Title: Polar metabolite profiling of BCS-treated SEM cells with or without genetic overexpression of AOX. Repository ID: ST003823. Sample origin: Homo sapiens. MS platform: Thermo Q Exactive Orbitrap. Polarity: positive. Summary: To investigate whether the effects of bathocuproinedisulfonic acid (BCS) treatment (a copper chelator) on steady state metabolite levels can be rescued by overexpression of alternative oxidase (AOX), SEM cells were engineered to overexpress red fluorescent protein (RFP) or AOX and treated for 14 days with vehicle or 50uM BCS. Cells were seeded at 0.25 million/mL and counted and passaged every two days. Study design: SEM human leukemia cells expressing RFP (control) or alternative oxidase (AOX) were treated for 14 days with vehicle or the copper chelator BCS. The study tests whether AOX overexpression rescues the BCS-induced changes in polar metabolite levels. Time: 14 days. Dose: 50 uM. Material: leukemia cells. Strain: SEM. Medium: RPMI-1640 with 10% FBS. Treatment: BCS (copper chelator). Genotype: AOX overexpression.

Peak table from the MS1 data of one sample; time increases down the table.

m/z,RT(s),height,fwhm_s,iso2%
194.112,453,1.8e5,12,-
129.091,453,1.5e5,12,-
262.091,453,7.9e4,24,-
150.076,453,7.7e4,17,-
183.078,453,7.3e4,20,-
91.054,453,7.2e4,27,-
366.137,453,5.8e4,14,-
190.101,453,5.7e4,9,-
227.054,453,5.7e4,12,-
121.064,453,4.3e4,6,-
180.101,453,4.3e4,41,-
270.085,453,4.1e4,8,-
173.081,455,4.9e5,14,-
399.143,455,4.2e5,14,-
192.101,455,2.4e5,9,-
192.099,455,2.1e5,11,-
389.117,455,1.9e5,12,-
129.064,455,1.1e5,12,-
155.070,455,1.1e5,12,-
182.074,455,9.6e4,9,-
114.072,455,7.4e4,11,-
192.037,455,7.0e4,8,-
145.086,455,6.9e4,12,-
98.077,455,6.6e4,14,-
233.134,455,6.5e4,11,-
453.172,455,6.2e4,11,-
174.076,455,6.0e4,14,-
126.072,455,5.9e4,11,-
137.059,455,5.2e4,12,-
431.381,455,4.6e4,51,-
215.111,455,4.3e4,6,-
440.941,455,4.3e4,12,-
95.060,455,3.6e4,35,-
189.087,456,1.8e5,12,-
212.103,456,7.9e4,15,-
383.149,456,6.9e4,11,-
428.090,456,5.0e4,8,-
208.169,456,4.0e4,41,-
430.238,456,4.0e4,8,-
101.071,456,3.8e4,33,-
354.983,456,3.6e4,23,-
128.070,458,5.2e5,14,-
122.081,458,2.9e5,11,-
201.050,458,2.6e5,14,-
786.156,458,1.8e5,11,-
192.116,458,1.2e5,14,-
223.032,458,5.6e4,12,-
575.126,458,4.3e4,6,-
301.051,458,4.3e4,38,-
133.086,458,4.1e4,44,-
200.037,458,3.8e4,14,-
349.086,458,3.8e4,18,-
177.054,458,3.5e4,14,-
382.132,459,8.9e4,20,-
188.091,459,6.8e4,18,-
170.081,459,6.0e4,14,-
344.226,459,3.9e4,27,-
319.075,459,3.6e4,12,-
252.107,461,1.7e5,62,-
177.159,461,1.5e5,33,-
257.026,461,1.1e5,15,-
236.997,461,5.3e4,42,-
143.081,461,4.8e4,42,-
128.107,461,3.6e4,9,-
229.154,462,1.1e5,12,-
123.040,462,9.6e4,44,-
359.011,462,7.5e4,36,-
179.127,462,3.5e4,26,-
162.997,464,5.1e4,44,-
170.128,465,2.9e5,27,-
430.089,465,1.6e5,17,-
275.073,465,8.7e4,36,-
138.076,465,3.4e4,15,-
327.102,467,1.5e5,39,-
224.058,467,6.8e4,17,-
280.102,467,5.4e4,12,-
445.381,467,3.6e4,30,-
119.081,467,3.5e4,18,-
162.105,468,7.0e4,12,-
162.118,468,5.1e4,11,-
261.120,468,4.6e4,26,-
329.046,468,4.4e4,15,-
247.057,468,4.0e4,6,-
156.029,470,4.5e5,12,-
89.034,470,2.8e5,20,-
230.113,470,8.8e4,17,-
251.987,470,3.5e4,20,-
274.103,472,5.7e5,12,-
277.101,472,1.4e5,14,-
597.968,472,5.1e4,11,-
292.113,472,4.2e4,11,-
134.081,473,1.0e5,26,-
162.119,473,6.3e4,12,-
276.089,473,4.5e4,12,-
279.092,473,4.1e4,32,-
195.037,475,7.8e4,14,-
296.071,475,4.8e4,15,-
229.042,475,4.3e4,27,-
229.081,475,3.8e4,14,-
336.022,476,3.3e5,38,-
